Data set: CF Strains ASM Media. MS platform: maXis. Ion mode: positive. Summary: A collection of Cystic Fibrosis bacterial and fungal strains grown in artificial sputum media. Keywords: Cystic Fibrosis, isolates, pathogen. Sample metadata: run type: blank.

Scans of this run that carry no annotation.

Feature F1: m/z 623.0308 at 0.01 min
strong (>30%): 413.9757 475.9958 477.9859 540.0068 541.0114 558.0183 623.0311
medium (5-30%): 125.9962 185.9545 285.9513 289.9386 290.0008 290.9303 291.9377 292.9218 331.0133 331.9588 333.9544 349.9627 393.9688 394.9789 395.9669 415.9739 455.9876 476.9981 478.9804 494.0149 559.0204

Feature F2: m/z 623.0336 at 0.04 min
strong (>30%): 540.0062 558.0142 623.0349
medium (5-30%): 123.9980 186.9608 289.9497 331.9487 333.9492 353.9503 374.9580 393.9671 395.9632 413.9836 415.9774 455.9826 475.9950 476.9845 477.9829 478.9634 478.9957 494.0066 505.9979 521.0065 527.4739 541.0104

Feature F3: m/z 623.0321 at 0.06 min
strong (>30%): 475.9918 540.0048 558.0144 623.0319
medium (5-30%): 158.9697 229.9544 245.9335 247.9328 269.9391 274.9275 288.9919 289.9430 294.9432 333.9400 351.9599 352.9416 354.9348 373.9759 391.9779 393.9695 395.9612 413.9811 414.9637 455.9839 477.9928 478.9865 541.0062 559.0223

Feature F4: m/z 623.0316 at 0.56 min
strong (>30%): 540.0071 558.0127 623.0294
medium (5-30%): 248.9825 264.9319 309.9601 324.6825 333.9464 337.9389 349.9581 351.9585 352.9603 353.9607 371.7117 373.9632 385.9369 393.9736 411.9810 414.9950 415.9746 455.9863 457.9808 458.9792 475.9969 477.9959 479.9676 541.0082 621.1595

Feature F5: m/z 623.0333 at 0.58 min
strong (>30%): 393.9709 455.9869 475.9983 477.9893 540.0065 558.0108 623.0295
medium (5-30%): 125.9883 145.0143 191.9706 245.9321 247.9289 248.9856 286.9320 309.9515 331.9499 349.9641 352.9479 403.7699 415.9732 457.9787 515.8339 538.0087 541.0090 559.0035 621.3679

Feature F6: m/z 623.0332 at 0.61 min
strong (>30%): 540.0067 558.0147 623.0306
medium (5-30%): 123.9982 140.0051 206.9755 228.0023 247.9404 248.0049 329.9583 331.9538 342.4118 351.9625 352.9490 354.9410 372.0295 373.9632 393.9734 413.9724 414.9545 415.9662 455.9948 475.9978 477.9938 478.9787 539.7022 541.0142 560.9939

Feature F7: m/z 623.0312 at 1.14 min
strong (>30%): 393.9743 415.9691 455.9878 477.9929 540.0099 558.0185 623.0317
medium (5-30%): 183.9783 229.9062 247.9328 269.9510 289.9394 290.9359 310.9958 313.8849 329.9599 332.9814 352.9527 353.9580 371.9704 395.9670 413.9810 475.9900 476.9734 495.9964 541.0056 611.8089 621.4442

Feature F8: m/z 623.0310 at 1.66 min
strong (>30%): 455.9892 477.9916 540.0099 558.0174 623.0311
medium (5-30%): 124.9849 147.9492 227.9569 270.0160 285.9518 301.9695 309.9483 329.9601 332.8419 333.9510 346.9727 352.9523 391.9739 393.9766 413.9763 415.9721 436.7796 457.9431 475.9975 559.0213 560.0141 596.2872 604.9489

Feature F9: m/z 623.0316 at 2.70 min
strong (>30%): 455.9814 475.9946 540.0059 540.9961 558.0186 623.0326
medium (5-30%): 126.9952 191.0275 206.9743 227.9178 232.0144 233.9684 262.9388 269.9355 289.9650 318.8094 333.9555 353.9581 393.9740 415.9757 433.9838 457.9803 458.9345 476.0309 477.9878 519.1881 523.8775 539.8673

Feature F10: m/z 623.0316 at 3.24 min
strong (>30%): 477.9876 540.0033 558.0152 623.0332
medium (5-30%): 125.9869 145.0140 165.9390 290.9253 291.9375 292.9237 311.9474 312.9519 342.9484 370.8068 371.9752 372.0174 393.9681 411.9990 413.9749 415.9740 455.9888 466.5288 475.9883 478.0527 478.9743 538.7595 541.0111 601.4824

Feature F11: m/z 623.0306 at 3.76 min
strong (>30%): 477.9895 540.0035 558.0180 623.0347
medium (5-30%): 87.9936 188.0158 229.9209 232.9237 263.9423 268.9326 288.9283 289.9484 290.9185 290.9456 308.9419 329.9670 352.0303 354.0285 393.9709 413.9703 455.9899 475.9912 498.5888 508.7691 517.9977 541.0150 559.0284 577.9603

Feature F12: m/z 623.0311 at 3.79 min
strong (>30%): 475.9901 477.9879 540.0040 623.0325
medium (5-30%): 125.9913 192.0811 210.9268 245.9394 267.9424 269.9472 274.8948 278.9038 287.9445 351.9519 374.9637 393.9697 394.9841 413.9789 417.0212 450.9761 452.9708 455.9902 477.6716 492.8571 502.9167 549.3397 558.0223 619.1012

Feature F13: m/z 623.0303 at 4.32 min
strong (>30%): 475.9971 477.9896 540.0073 558.0157 623.0320
medium (5-30%): 77.9894 100.0000 115.0375 125.9871 146.9861 149.9508 247.1164 268.9883 280.8330 290.0075 290.9256 311.0001 331.9651 333.9455 336.9673 350.0345 353.9541 386.9448 394.9774 416.9934 455.9886 487.7477 547.1437

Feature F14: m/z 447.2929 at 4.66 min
strong (>30%): 447.2927
medium (5-30%): 115.0397 129.1031 149.0187 166.9060 166.9882 188.9658 229.9845 247.1290 248.9165 250.8081 252.8965 259.9597 260.0014 262.9618 266.0006 269.0438 281.1363 288.8680 312.8609 326.0449 333.0055 342.0991 414.1853 431.1443 432.0359 443.9381 445.2920

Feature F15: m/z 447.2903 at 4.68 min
strong (>30%): 447.2919
medium (5-30%): 107.0085 115.0375 149.1340 194.8991 197.0529 228.9811 244.9993 248.9385 254.8983 260.8900 298.8690 300.0075 315.1081 328.9118 335.9975 336.8835 339.0506 373.0845 402.0540
weak (<5%): 256.8570

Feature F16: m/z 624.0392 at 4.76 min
strong (>30%): 622.0298
medium (5-30%): 475.9981 540.0046
weak (<5%): 352.9563 455.9922 473.7746 477.9956 558.0215 624.0397

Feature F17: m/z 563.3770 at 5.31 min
strong (>30%): 563.3786
medium (5-30%): 109.1037 151.0090 164.9879 261.1468 296.8208 369.0828 413.2552 415.0756 421.0706 431.2473 437.9065 467.0231 470.0523 515.0436 547.2692

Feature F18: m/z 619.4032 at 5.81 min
strong (>30%): 477.9933 540.0054 558.0054
medium (5-30%): 140.0755 144.0057 170.1391 226.8179 246.9850 289.9452 333.9344 333.9707 341.0223 391.9722 393.9680 413.9894 432.9039 451.9691 455.9839 475.9852 478.9850 510.9867 525.7130 540.0709 541.0028 546.2928 562.5526 605.1152 619.4020

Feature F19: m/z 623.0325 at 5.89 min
strong (>30%): 331.9540 475.9912 477.9888 540.0060 558.0136 623.0314
medium (5-30%): 99.9940 125.9870 142.9532 186.9613 246.9288 248.9100 274.9326 282.8417 285.9560 289.9385 351.9612 352.9486 391.9894 392.0169 393.9785 455.9896 465.2546 515.0072 541.0065 561.1625 566.2076 567.1730

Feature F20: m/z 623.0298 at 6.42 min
strong (>30%): 415.9774 455.9839 478.9932 540.0060 558.0138 623.0314
medium (5-30%): 118.0329 125.9869 151.0088 169.0026 187.0264 195.0430 211.0897 246.9254 254.9327 269.9948 270.9180 313.9353 371.9711 393.9688 394.9723 397.8353 413.9821 470.8233 494.9466 528.8940 540.1627 604.6110

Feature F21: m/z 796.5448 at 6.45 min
strong (>30%): 796.5455
medium (5-30%): 116.9233 117.0888 131.0024 136.9172 137.0987 159.0946 160.0412 161.0008 175.1445 190.0532 215.1552 233.1781 234.1781 257.0061 295.0522 329.1995 399.7883 456.3657 495.9376 574.9289 611.2617 627.1539 716.9767 774.1085 775.8184 791.5655 793.5308

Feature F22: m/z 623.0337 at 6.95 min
strong (>30%): 331.9587 477.9900 540.0083 623.0308
medium (5-30%): 125.9915 151.0066 202.9704 204.9747 217.1195 224.9866 269.9392 270.9774 274.9282 285.9562 289.9635 331.0096 349.9662 353.9579 379.1136 411.9798 415.9847 455.9886 475.9904 540.0944 558.0154 587.8667 602.0180 619.3660

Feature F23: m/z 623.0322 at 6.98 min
strong (>30%): 413.9737 540.0048 623.0292
medium (5-30%): 99.9939 168.9691 204.9745 269.9415 271.0622 276.8792 290.0478 291.9546 311.9411 331.9492 351.9590 353.9504 393.9685 415.9756 455.9864 475.9931 477.0030 477.9896 479.0053 518.9662 541.0114 558.0091 562.6937 620.8988 621.4024

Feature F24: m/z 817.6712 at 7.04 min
strong (>30%): 184.0739
medium (5-30%): 133.1132 136.0070 141.1714 146.9763 158.0633 185.0785 186.0788 250.2539 265.2582 319.2708 348.7595 357.2109 391.2770 418.6790 430.6978 553.7607 608.8268 629.5514 633.5228 645.5724 673.6086 696.8674 718.0101 718.9851 745.5244 799.6521 817.6810

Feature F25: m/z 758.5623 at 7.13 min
strong (>30%): 184.0742
medium (5-30%): 87.0489 166.9801 184.0985 185.0769 188.0772 233.1815 254.8280 274.1833 275.2509 284.1569 303.1587 304.2638 348.9192 349.0714 357.1170 360.2568 385.0228 393.1825 434.6963 484.6875 520.3300 531.7505 542.9940 634.3286 723.0043 756.5612 758.5627

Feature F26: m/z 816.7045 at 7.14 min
strong (>30%): 184.0748
medium (5-30%): 86.0964 120.9926 125.0026 146.9835 185.0812 228.1279 308.8090 321.2884 380.9110 399.2044 469.0049 484.7663 525.1066 554.9682 577.0334 614.6332 634.5889 642.7220 663.9187 673.5983 676.6404 699.0153 724.9994 727.0990 773.5173 801.6883 813.6591

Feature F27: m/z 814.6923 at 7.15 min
strong (>30%): 184.0739
medium (5-30%): 144.9805 183.9375 185.0742 247.1474 260.1388 307.2601 388.0360 420.0266 437.3654 445.2996 446.8740 457.1562 471.1470 551.4898 566.4959 608.5524 643.2716 673.6100 675.6304 676.6406 701.2299 708.4440 734.9891 756.5559 758.0767 774.9888 775.0884

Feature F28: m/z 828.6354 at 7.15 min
strong (>30%): 184.0723
medium (5-30%): 111.1206 125.0004 140.9614 144.0652 165.0337 184.0103 185.0801 204.0960 263.2387 266.0747 287.0359 567.7740 577.5208 617.2036 645.4969 673.0363 689.6448 690.6580 767.5912 789.0302 826.6512
weak (<5%): 256.9713 544.7557 551.1071 634.6141 759.9222 825.6159

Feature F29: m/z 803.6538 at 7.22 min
strong (>30%): 184.0749
medium (5-30%): 54.9340 185.0759 240.0858 256.9583 292.7962 319.8463 397.3040 413.2624 425.7449 503.7726 518.2505 526.2821 541.1609 570.8755 590.8187 605.5544 624.5733 659.5764 660.5932 661.6068 662.6179 663.6110 705.6367
weak (<5%): 628.0009 691.1329 720.3925

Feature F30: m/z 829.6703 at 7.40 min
strong (>30%): 184.0746
medium (5-30%): 78.0419 184.1156 185.0768 186.0787 201.1108 280.2664 332.8197 359.0540 366.1474 550.7054 577.5203 599.0078 682.9579 689.6578 693.6122 738.6415 766.5721 781.7096 810.5996 814.7533 829.6782
weak (<5%): 121.1041 553.2927 569.3994 618.6212 691.5563 743.4196
